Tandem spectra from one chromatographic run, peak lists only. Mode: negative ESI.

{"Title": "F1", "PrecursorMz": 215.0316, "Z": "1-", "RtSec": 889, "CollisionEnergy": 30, "ms2": [[71.0121, 220], [178.9018, 999], [203.8522, 220]]}

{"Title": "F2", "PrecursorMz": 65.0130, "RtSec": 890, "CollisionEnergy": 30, "ms2": [[55.9376, 13], [58.4770, 11], [62.1097, 11], [65.0130, 999]]}

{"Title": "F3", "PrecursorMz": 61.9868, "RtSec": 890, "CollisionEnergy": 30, "ms2": [[61.9868, 999]]}

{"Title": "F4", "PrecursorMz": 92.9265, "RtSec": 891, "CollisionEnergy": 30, "ms2": [[63.9070, 87], [79.3309, 76], [92.9266, 999]]}

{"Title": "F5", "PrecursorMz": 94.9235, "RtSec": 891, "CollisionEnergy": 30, "ms2": [[67.3652, 131], [76.1542, 147], [76.9685, 272], [89.4581, 124], [94.9237, 999]]}

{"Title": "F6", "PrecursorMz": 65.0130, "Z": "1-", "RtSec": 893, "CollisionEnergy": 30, "ms2": [[64.0050, 19], [65.0130, 999]]}

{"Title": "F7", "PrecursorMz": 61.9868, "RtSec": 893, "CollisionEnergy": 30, "ms2": [[61.9868, 999]]}

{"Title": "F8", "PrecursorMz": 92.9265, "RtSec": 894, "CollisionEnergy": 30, "ms2": [[65.0132, 83], [65.3680, 77], [67.5754, 90], [77.5385, 89], [92.9265, 999]]}

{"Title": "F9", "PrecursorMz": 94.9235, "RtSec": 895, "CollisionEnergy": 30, "ms2": [[59.7463, 118], [65.5437, 127], [76.9686, 203], [88.5832, 176], [94.9236, 999]]}

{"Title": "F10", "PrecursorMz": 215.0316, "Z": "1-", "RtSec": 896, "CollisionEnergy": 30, "ms2": [[178.9015, 999]]}

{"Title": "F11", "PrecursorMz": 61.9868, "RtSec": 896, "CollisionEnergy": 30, "ms2": [[61.9868, 999]]}

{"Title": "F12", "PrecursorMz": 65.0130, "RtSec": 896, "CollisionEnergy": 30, "ms2": [[58.3835, 13], [65.0130, 999]]}

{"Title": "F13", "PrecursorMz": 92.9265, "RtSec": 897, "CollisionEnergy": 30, "ms2": [[65.7030, 101], [73.4678, 118], [92.9266, 999]]}

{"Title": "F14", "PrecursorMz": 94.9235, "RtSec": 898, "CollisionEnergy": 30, "ms2": [[56.8078, 170], [94.9235, 999]]}

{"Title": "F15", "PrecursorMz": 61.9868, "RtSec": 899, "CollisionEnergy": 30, "ms2": [[61.9868, 999]]}

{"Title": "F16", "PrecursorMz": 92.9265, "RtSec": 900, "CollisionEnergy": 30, "ms2": [[65.0131, 106], [88.9128, 91], [92.9264, 999]]}

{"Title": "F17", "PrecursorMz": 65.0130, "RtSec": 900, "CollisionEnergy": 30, "ms2": [[52.8977, 10], [65.0129, 999]]}

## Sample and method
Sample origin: Homo sapiens
Acquired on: Thermo Q Exactive Plus Orbitrap
Study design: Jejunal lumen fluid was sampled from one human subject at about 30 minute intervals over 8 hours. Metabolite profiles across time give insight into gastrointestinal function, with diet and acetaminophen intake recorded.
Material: jejunum lumen supernatant
Time: time point 5
Method: HILIC, negative mode
Sample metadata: factor: Time point 5
Title: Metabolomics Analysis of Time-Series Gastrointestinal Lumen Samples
